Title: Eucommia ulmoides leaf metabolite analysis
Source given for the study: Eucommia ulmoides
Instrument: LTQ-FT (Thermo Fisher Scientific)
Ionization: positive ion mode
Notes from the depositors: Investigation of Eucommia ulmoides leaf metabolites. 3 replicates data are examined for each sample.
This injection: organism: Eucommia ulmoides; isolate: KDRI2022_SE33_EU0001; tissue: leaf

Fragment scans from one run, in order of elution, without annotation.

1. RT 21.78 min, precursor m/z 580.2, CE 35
247.1 = 28%,
248.1 = 12%,
289.0 = 26%,
290.0 = 15%,
291.1 = 49%,
292.1 = 35%,
301.0 = 26%,
302.1 = 21%,
409.1 = 57%,
410.1 = 76%,
411.1 = 13%,
412.2 = 14%,
427.1 = 76%,
428.0 = 100%

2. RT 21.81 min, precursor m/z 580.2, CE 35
247.1 = 22%,
248.2 = 16%,
271.1 = 11%,
289.1 = 17%,
290.1 = 18%,
291.1 = 39%,
292.1 = 33%,
301.1 = 20%,
302.1 = 15%,
409.2 = 42%,
410.1 = 73%,
412.1 = 17%,
427.0 = 47%,
428.1 = 100%

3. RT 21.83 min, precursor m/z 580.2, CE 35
247.1 = 32%,
248.1 = 17%,
275.1 = 15%,
289.1 = 26%,
290.0 = 15%,
291.1 = 57%,
292.1 = 32%,
301.1 = 28%,
302.1 = 18%,
409.1 = 71%,
410.1 = 82%,
412.2 = 15%,
427.0 = 97%,
428.0 = 100%

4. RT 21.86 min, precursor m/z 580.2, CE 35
247.1 = 29%,
248.1 = 17%,
275.1 = 12%,
289.1 = 23%,
290.1 = 18%,
291.1 = 53%,
292.2 = 38%,
301.0 = 27%,
302.0 = 21%,
409.1 = 61%,
410.1 = 81%,
412.1 = 14%,
427.1 = 86%,
428.1 = 100%

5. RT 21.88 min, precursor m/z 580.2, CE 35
247.1 = 21%,
248.1 = 15%,
271.1 = 10%,
289.1 = 17%,
290.1 = 17%,
291.1 = 37%,
292.2 = 36%,
301.0 = 18%,
302.1 = 16%,
409.1 = 38%,
410.1 = 80%,
412.2 = 14%,
427.1 = 54%,
428.1 = 100%

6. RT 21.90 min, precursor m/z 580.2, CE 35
247.1 = 30%,
248.2 = 14%,
275.1 = 11%,
289.1 = 22%,
290.1 = 19%,
291.1 = 48%,
292.2 = 35%,
301.1 = 24%,
302.1 = 18%,
409.1 = 54%,
410.1 = 76%,
412.2 = 15%,
427.0 = 68%,
428.0 = 100%

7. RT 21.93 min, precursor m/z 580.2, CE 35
247.1 = 31%,
271.1 = 13%,
275.1 = 14%,
289.1 = 24%,
290.1 = 13%,
291.1 = 45%,
292.1 = 26%,
301.0 = 28%,
302.1 = 14%,
409.1 = 65%,
410.1 = 60%,
411.2 = 14%,
427.1 = 100%,
428.0 = 83%

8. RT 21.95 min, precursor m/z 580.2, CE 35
247.1 = 23%,
248.2 = 16%,
275.2 = 11%,
289.1 = 19%,
290.1 = 17%,
291.1 = 40%,
292.2 = 38%,
301.1 = 16%,
302.1 = 17%,
409.1 = 35%,
410.1 = 83%,
412.2 = 15%,
427.0 = 43%,
428.0 = 100%

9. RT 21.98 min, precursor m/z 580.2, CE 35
247.1 = 22%,
248.2 = 13%,
275.1 = 10%,
289.1 = 23%,
290.1 = 19%,
291.1 = 45%,
292.1 = 32%,
301.0 = 19%,
302.0 = 17%,
409.2 = 39%,
410.1 = 77%,
412.2 = 15%,
427.0 = 52%,
428.0 = 100%

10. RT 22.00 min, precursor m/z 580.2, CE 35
247.1 = 32%,
275.1 = 12%,
289.1 = 26%,
290.0 = 12%,
291.1 = 47%,
292.1 = 23%,
301.1 = 24%,
302.1 = 12%,
303.1 = 11%,
409.1 = 68%,
410.1 = 54%,
411.2 = 16%,
427.0 = 100%,
428.1 = 68%

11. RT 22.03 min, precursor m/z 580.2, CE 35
247.1 = 30%,
248.1 = 13%,
275.1 = 14%,
289.1 = 24%,
290.1 = 18%,
291.2 = 51%,
292.2 = 27%,
301.0 = 28%,
302.1 = 17%,
409.1 = 67%,
410.1 = 72%,
411.2 = 15%,
427.0 = 100%,
428.1 = 89%

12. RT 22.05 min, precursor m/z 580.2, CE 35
247.1 = 31%,
259.0 = 11%,
275.1 = 11%,
289.1 = 23%,
290.1 = 11%,
291.1 = 44%,
292.1 = 23%,
301.0 = 24%,
302.0 = 13%,
409.1 = 68%,
410.1 = 62%,
411.2 = 13%,
427.0 = 100%,
428.0 = 73%

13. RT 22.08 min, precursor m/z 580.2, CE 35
247.1 = 30%,
248.2 = 15%,
275.1 = 16%,
289.1 = 26%,
290.1 = 16%,
291.1 = 51%,
292.2 = 31%,
301.1 = 26%,
302.1 = 18%,
409.1 = 66%,
410.1 = 72%,
412.2 = 14%,
427.0 = 96%,
428.0 = 100%

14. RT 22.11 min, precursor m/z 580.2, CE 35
247.1 = 28%,
248.2 = 13%,
289.1 = 21%,
290.1 = 14%,
291.1 = 46%,
292.2 = 30%,
301.1 = 23%,
302.1 = 17%,
303.1 = 12%,
409.1 = 54%,
410.1 = 76%,
412.2 = 16%,
427.1 = 76%,
428.1 = 100%

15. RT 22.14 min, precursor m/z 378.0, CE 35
309.9 = 100%

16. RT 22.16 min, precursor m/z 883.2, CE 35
287.1 = 14%,
397.1 = 25%,
423.1 = 33%,
441.1 = 24%,
453.1 = 18%,
557.1 = 17%,
575.0 = 29%,
587.1 = 16%,
592.5 = 16%,
593.1 = 100%,
595.0 = 36%,
605.1 = 16%,
713.0 = 17%,
731.0 = 21%

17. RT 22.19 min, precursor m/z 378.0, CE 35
310.0 = 100%

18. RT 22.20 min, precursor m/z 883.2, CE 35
287.1 = 21%,
397.2 = 28%,
423.1 = 40%,
441.0 = 34%,
453.2 = 21%,
557.1 = 24%,
575.0 = 46%,
579.0 = 20%,
587.1 = 24%,
592.4 = 20%,
593.1 = 100%,
595.0 = 40%,
605.1 = 26%,
731.0 = 27%

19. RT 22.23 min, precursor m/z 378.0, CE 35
310.0 = 100%

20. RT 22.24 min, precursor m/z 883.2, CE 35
287.1 = 20%,
397.1 = 34%,
423.1 = 38%,
441.1 = 35%,
453.1 = 22%,
557.1 = 22%,
575.1 = 45%,
592.4 = 32%,
593.1 = 100%,
595.1 = 34%,
605.0 = 21%,
713.1 = 21%,
715.0 = 17%,
730.9 = 28%

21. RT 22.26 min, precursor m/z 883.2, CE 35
287.2 = 12%,
397.2 = 22%,
409.1 = 11%,
423.2 = 27%,
425.2 = 12%,
441.0 = 25%,
453.2 = 13%,
557.2 = 13%,
575.1 = 33%,
587.1 = 15%,
592.9 = 100%,
595.1 = 37%,
605.0 = 16%,
731.0 = 19%

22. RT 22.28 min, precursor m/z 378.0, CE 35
309.9 = 100%

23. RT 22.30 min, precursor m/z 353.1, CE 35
185.1 = 11%,
191.1 = 10%,
203.0 = 100%,
245.1 = 4%

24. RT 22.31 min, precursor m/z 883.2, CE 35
287.1 = 23%,
292.1 = 19%,
397.1 = 32%,
423.1 = 44%,
441.0 = 40%,
453.2 = 23%,
557.1 = 18%,
575.1 = 44%,
592.4 = 23%,
593.1 = 100%,
595.1 = 50%,
605.0 = 20%,
713.2 = 20%,
731.2 = 20%

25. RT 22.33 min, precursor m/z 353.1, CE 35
185.1 = 9%,
191.1 = 10%,
203.1 = 100%

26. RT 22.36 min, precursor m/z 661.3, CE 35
352.7 = 24%,
393.3 = 42%,
481.3 = 28%,
496.0 = 43%,
497.4 = 33%,
499.4 = 48%,
534.9 = 27%,
546.1 = 70%,
551.5 = 28%,
579.3 = 28%,
601.3 = 100%,
615.3 = 81%,
617.3 = 49%,
643.1 = 83%

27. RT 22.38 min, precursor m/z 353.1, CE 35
185.1 = 10%,
191.2 = 9%,
203.1 = 100%

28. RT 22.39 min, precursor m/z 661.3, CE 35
360.5 = 51%,
388.7 = 45%,
414.5 = 47%,
475.1 = 51%,
486.8 = 45%,
495.3 = 51%,
500.3 = 100%,
539.1 = 69%,
576.5 = 44%,
599.4 = 91%,
600.0 = 47%,
615.3 = 100%,
626.7 = 93%,
633.7 = 95%

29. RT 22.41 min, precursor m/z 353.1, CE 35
185.1 = 11%,
191.1 = 10%,
203.1 = 100%

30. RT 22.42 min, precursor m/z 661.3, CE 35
307.2 = 35%,
399.4 = 20%,
417.4 = 36%,
451.0 = 25%,
455.3 = 30%,
480.8 = 26%,
499.6 = 29%,
530.4 = 100%,
534.9 = 21%,
562.2 = 20%,
615.2 = 40%,
616.3 = 32%,
632.7 = 33%,
643.1 = 45%

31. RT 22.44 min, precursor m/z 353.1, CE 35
185.1 = 11%,
191.1 = 10%,
203.1 = 100%

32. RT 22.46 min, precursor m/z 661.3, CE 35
331.0 = 70%,
365.5 = 42%,
418.2 = 78%,
448.9 = 94%,
495.5 = 42%,
499.3 = 72%,
503.4 = 94%,
539.2 = 47%,
596.8 = 47%,
615.3 = 51%,
625.0 = 100%,
631.0 = 45%,
633.6 = 49%,
643.2 = 44%

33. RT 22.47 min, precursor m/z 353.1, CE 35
185.0 = 10%,
191.1 = 10%,
203.1 = 100%

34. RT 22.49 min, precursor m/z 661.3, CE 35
325.1 = 34%,
359.2 = 24%,
361.3 = 18%,
451.2 = 31%,
481.2 = 20%,
499.4 = 66%,
504.3 = 21%,
544.0 = 33%,
558.6 = 17%,
578.7 = 20%,
590.9 = 26%,
601.2 = 29%,
643.2 = 100%,
652.4 = 27%

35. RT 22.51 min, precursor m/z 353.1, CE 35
185.1 = 11%,
191.1 = 10%,
203.1 = 100%

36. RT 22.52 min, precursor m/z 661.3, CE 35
227.2 = 25%,
325.1 = 100%,
359.1 = 26%,
453.3 = 22%,
499.1 = 31%,
521.0 = 15%,
529.4 = 33%,
546.4 = 17%,
547.2 = 15%,
556.9 = 16%,
601.4 = 27%,
615.5 = 25%,
629.3 = 17%,
643.2 = 13%

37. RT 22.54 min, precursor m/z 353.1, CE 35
185.1 = 10%,
191.2 = 12%,
203.1 = 100%,
245.1 = 4%

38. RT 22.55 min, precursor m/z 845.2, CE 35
303.1 = 50%,
345.1 = 5%,
465.0 = 33%,
551.1 = 14%,
683.0 = 5%,
713.0 = 100%

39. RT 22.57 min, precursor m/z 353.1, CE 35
185.1 = 9%,
191.1 = 11%,
203.1 = 100%

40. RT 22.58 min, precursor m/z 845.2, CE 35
303.1 = 50%,
345.1 = 4%,
465.0 = 32%,
551.1 = 14%,
683.1 = 5%,
713.0 = 100%

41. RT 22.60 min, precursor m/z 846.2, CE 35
303.1 = 90%,
304.2 = 39%,
345.1 = 7%,
435.3 = 6%,
465.1 = 46%,
466.1 = 34%,
550.9 = 20%,
552.1 = 10%,
683.0 = 9%,
684.0 = 10%,
713.0 = 86%,
714.1 = 100%,
771.9 = 5%,
827.9 = 8%

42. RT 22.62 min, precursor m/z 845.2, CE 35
303.1 = 52%,
345.2 = 4%,
465.0 = 35%,
551.0 = 16%,
683.0 = 6%,
712.9 = 100%

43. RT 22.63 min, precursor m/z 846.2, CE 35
303.1 = 81%,
304.1 = 17%,
345.0 = 4%,
435.2 = 7%,
465.1 = 46%,
466.1 = 17%,
551.0 = 21%,
552.1 = 9%,
683.0 = 8%,
713.0 = 100%,
714.1 = 67%,
715.6 = 5%,
772.2 = 9%

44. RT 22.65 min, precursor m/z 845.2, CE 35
303.1 = 50%,
345.1 = 4%,
465.0 = 34%,
551.0 = 14%,
683.0 = 5%,
713.0 = 100%

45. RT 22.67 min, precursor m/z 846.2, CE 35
303.2 = 47%,
465.1 = 31%,
551.0 = 15%,
683.1 = 5%,
713.0 = 100%

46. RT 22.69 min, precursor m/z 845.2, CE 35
303.1 = 56%,
345.1 = 4%,
465.1 = 35%,
551.0 = 16%,
683.0 = 5%,
712.9 = 100%

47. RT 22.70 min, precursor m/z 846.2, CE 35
303.1 = 44%,
465.1 = 30%,
551.0 = 14%,
683.1 = 4%,
713.0 = 100%

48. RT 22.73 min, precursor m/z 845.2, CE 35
303.1 = 52%,
345.2 = 4%,
465.0 = 37%,
551.0 = 16%,
683.2 = 4%,
713.0 = 100%

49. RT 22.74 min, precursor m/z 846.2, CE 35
303.1 = 66%,
304.2 = 10%,
345.0 = 6%,
435.1 = 5%,
465.1 = 38%,
466.1 = 5%,
551.1 = 17%,
596.9 = 4%,
683.1 = 10%,
713.0 = 100%,
714.0 = 20%,
771.9 = 5%,
827.9 = 4%

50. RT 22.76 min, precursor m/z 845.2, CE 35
303.1 = 54%,
345.1 = 4%,
465.0 = 34%,
551.0 = 14%,
683.0 = 4%,
712.9 = 100%

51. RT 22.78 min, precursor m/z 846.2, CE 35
303.1 = 76%,
304.2 = 16%,
435.2 = 5%,
465.0 = 47%,
466.1 = 13%,
551.0 = 19%,
552.0 = 6%,
683.1 = 13%,
684.1 = 5%,
713.0 = 100%,
714.0 = 54%,
771.9 = 8%,
772.6 = 5%,
827.2 = 6%

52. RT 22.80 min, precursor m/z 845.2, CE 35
303.1 = 52%,
345.2 = 4%,
465.0 = 34%,
551.1 = 14%,
683.0 = 4%,
713.0 = 100%

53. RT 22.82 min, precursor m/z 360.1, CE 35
163.1 = 69%,
181.0 = 100%,
198.1 = 7%,
324.9 = 11%

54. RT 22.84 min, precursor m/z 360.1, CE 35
163.0 = 76%,
180.2 = 8%,
181.1 = 100%,
198.0 = 8%,
325.1 = 10%

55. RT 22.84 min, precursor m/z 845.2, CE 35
303.1 = 53%,
435.1 = 4%,
465.0 = 35%,
551.0 = 14%,
619.1 = 19%,
678.6 = 6%,
683.2 = 5%,
713.0 = 100%,
798.9 = 6%

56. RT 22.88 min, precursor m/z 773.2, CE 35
303.1 = 46%,
449.2 = 10%,
465.0 = 100%,
611.1 = 33%,
626.9 = 44%

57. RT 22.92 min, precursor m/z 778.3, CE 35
485.1 = 62%,
575.2 = 25%,
585.7 = 23%,
586.7 = 30%,
603.1 = 36%,
616.2 = 25%,
650.7 = 30%,
660.2 = 23%,
707.1 = 24%,
724.3 = 74%,
725.0 = 100%,
734.5 = 21%,
759.1 = 42%,
760.1 = 37%

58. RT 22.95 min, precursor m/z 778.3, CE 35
485.2 = 81%,
545.0 = 33%,
587.2 = 10%,
603.3 = 12%,
631.2 = 22%,
632.2 = 17%,
651.1 = 15%,
660.0 = 14%,
706.4 = 10%,
707.1 = 23%,
724.8 = 100%,
734.4 = 12%,
759.3 = 28%,
760.2 = 26%

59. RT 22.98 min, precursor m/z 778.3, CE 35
485.2 = 78%,
544.8 = 25%,
562.9 = 21%,
603.1 = 32%,
604.2 = 35%,
616.0 = 29%,
631.1 = 37%,
650.9 = 37%,
706.3 = 36%,
707.1 = 51%,
724.4 = 100%,
725.1 = 76%,
732.1 = 29%,
760.2 = 74%

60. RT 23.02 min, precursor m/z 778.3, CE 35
419.2 = 25%,
485.2 = 100%,
502.7 = 36%,
544.8 = 25%,
553.7 = 22%,
598.5 = 30%,
644.3 = 20%,
651.2 = 33%,
688.8 = 18%,
706.6 = 50%,
724.3 = 66%,
725.1 = 79%,
732.2 = 48%,
760.1 = 64%

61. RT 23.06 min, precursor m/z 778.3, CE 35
419.3 = 54%,
485.2 = 54%,
545.0 = 32%,
562.7 = 22%,
598.6 = 71%,
644.7 = 32%,
646.9 = 25%,
664.7 = 25%,
706.9 = 53%,
723.8 = 24%,
724.9 = 100%,
731.6 = 23%,
732.3 = 39%,
760.0 = 46%

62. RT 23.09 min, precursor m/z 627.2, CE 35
303.2 = 39%,
465.0 = 100%,
608.3 = 12%,
609.3 = 5%

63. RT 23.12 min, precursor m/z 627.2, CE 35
303.1 = 36%,
465.1 = 100%,
608.3 = 12%,
609.4 = 5%

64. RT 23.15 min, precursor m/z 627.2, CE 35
303.2 = 6%,
395.2 = 4%,
396.3 = 11%,
413.2 = 17%,
414.2 = 34%,
415.3 = 6%,
464.3 = 6%,
465.1 = 33%,
478.3 = 7%,
594.3 = 12%,
608.3 = 100%,
609.3 = 35%

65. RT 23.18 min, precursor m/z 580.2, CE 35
247.1 = 18%,
248.1 = 12%,
291.1 = 28%,
292.1 = 22%,
301.1 = 18%,
302.2 = 17%,
409.2 = 28%,
410.1 = 59%,
412.1 = 11%,
427.0 = 48%,
428.0 = 100%,
436.2 = 10%,
454.1 = 24%,
562.1 = 14%

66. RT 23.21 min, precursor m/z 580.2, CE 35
247.1 = 18%,
248.2 = 10%,
291.1 = 24%,
292.2 = 23%,
301.0 = 19%,
302.1 = 19%,
304.2 = 11%,
409.1 = 27%,
410.1 = 53%,
412.2 = 11%,
427.0 = 45%,
428.0 = 100%,
454.1 = 22%,
562.2 = 15%

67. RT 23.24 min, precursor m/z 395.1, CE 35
185.1 = 59%,
232.1 = 14%,
233.1 = 100%,
335.2 = 4%,
363.5 = 5%,
364.1 = 94%,
365.1 = 57%

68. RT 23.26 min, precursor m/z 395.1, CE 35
185.1 = 58%,
232.2 = 19%,
233.1 = 100%,
364.1 = 93%,
365.2 = 59%

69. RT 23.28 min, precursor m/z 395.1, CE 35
185.1 = 55%,
232.3 = 20%,
233.2 = 100%,
363.3 = 6%,
364.1 = 99%,
365.2 = 64%

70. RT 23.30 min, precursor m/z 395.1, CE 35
185.1 = 55%,
232.1 = 15%,
233.1 = 100%,
364.1 = 86%,
365.2 = 57%

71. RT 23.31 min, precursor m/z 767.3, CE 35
395.1 = 100%

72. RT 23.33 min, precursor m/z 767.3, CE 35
395.1 = 100%

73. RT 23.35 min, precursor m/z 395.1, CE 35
185.1 = 65%,
232.2 = 17%,
233.1 = 100%,
364.1 = 93%,
365.1 = 61%

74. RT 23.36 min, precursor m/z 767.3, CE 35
395.1 = 100%

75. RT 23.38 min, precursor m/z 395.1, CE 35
185.1 = 54%,
232.1 = 20%,
233.1 = 100%,
335.2 = 5%,
364.1 = 95%,
365.1 = 62%

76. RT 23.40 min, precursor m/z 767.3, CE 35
395.2 = 100%

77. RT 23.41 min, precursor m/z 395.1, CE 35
185.0 = 56%,
232.1 = 13%,
233.1 = 100%,
364.1 = 89%,
365.2 = 54%

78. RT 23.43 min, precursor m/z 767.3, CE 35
395.1 = 100%

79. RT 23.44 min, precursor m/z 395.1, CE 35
185.1 = 60%,
232.2 = 15%,
233.0 = 100%,
335.2 = 4%,
364.1 = 91%,
365.2 = 51%

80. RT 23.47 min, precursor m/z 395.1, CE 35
185.1 = 55%,
232.2 = 19%,
233.1 = 100%,
364.1 = 94%,
365.1 = 57%

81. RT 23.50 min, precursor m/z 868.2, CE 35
407.1 = 38%,
408.1 = 25%,
409.1 = 43%,
425.0 = 37%,
559.0 = 27%,
560.0 = 26%,
577.0 = 86%,
578.0 = 100%,
579.0 = 35%,
580.0 = 29%,
697.1 = 37%,
698.1 = 49%,
715.0 = 33%,
716.1 = 47%

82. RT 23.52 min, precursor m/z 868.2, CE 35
397.0 = 30%,
407.1 = 39%,
409.1 = 44%,
410.1 = 30%,
425.0 = 33%,
577.0 = 100%,
578.0 = 90%,
579.0 = 46%,
580.0 = 38%,
697.1 = 31%,
698.1 = 59%,
700.2 = 24%,
715.0 = 42%,
716.1 = 64%

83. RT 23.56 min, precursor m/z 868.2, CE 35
397.1 = 22%,
407.1 = 42%,
409.1 = 53%,
425.0 = 41%,
427.1 = 21%,
559.1 = 24%,
576.9 = 100%,
578.0 = 75%,
579.0 = 42%,
580.1 = 29%,
697.1 = 40%,
698.1 = 56%,
715.0 = 45%,
716.0 = 42%

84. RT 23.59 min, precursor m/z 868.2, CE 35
407.1 = 49%,
408.2 = 28%,
409.2 = 48%,
410.1 = 27%,
425.1 = 36%,
426.1 = 25%,
577.0 = 95%,
578.0 = 100%,
579.0 = 41%,
580.1 = 43%,
697.1 = 42%,
698.2 = 67%,
715.0 = 39%,
716.1 = 67%

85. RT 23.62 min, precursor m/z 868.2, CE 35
397.1 = 28%,
407.2 = 42%,
409.1 = 48%,
425.0 = 39%,
535.1 = 21%,
559.1 = 24%,
577.0 = 100%,
578.0 = 71%,
579.0 = 42%,
580.1 = 27%,
697.1 = 42%,
698.1 = 32%,
715.0 = 45%,
716.1 = 42%

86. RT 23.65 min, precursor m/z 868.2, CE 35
397.1 = 22%,
407.1 = 38%,
409.1 = 36%,
425.0 = 41%,
427.1 = 20%,
559.1 = 26%,
577.0 = 100%,
578.0 = 61%,
579.0 = 37%,
580.1 = 21%,
697.1 = 38%,
698.1 = 34%,
715.0 = 41%,
716.1 = 36%

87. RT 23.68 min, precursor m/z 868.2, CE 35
397.1 = 24%,
407.1 = 36%,
409.1 = 45%,
410.1 = 20%,
425.1 = 35%,
559.0 = 30%,
577.0 = 100%,
578.0 = 64%,
579.1 = 45%,
580.1 = 24%,
697.1 = 37%,
698.1 = 39%,
715.1 = 40%,
716.2 = 35%

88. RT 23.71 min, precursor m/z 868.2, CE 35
407.1 = 37%,
408.2 = 29%,
409.1 = 43%,
410.2 = 32%,
425.0 = 37%,
559.1 = 25%,
577.0 = 88%,
578.0 = 100%,
579.0 = 34%,
580.0 = 34%,
697.1 = 31%,
698.1 = 57%,
715.0 = 36%,
716.1 = 57%

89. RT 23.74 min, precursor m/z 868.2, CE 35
407.1 = 42%,
408.2 = 29%,
409.1 = 44%,
410.1 = 33%,
425.0 = 38%,
559.0 = 31%,
577.0 = 100%,
578.0 = 85%,
579.0 = 47%,
580.1 = 33%,
697.2 = 29%,
698.1 = 42%,
715.1 = 42%,
716.2 = 50%

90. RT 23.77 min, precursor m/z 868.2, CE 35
407.1 = 34%,
409.1 = 45%,
425.1 = 26%,
427.1 = 20%,
451.1 = 19%,
535.1 = 22%,
559.0 = 25%,
577.0 = 100%,
578.0 = 38%,
579.0 = 48%,
697.1 = 45%,
698.1 = 25%,
715.1 = 48%,
716.1 = 31%

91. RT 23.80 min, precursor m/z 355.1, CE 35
145.0 = 4%,
163.1 = 100%
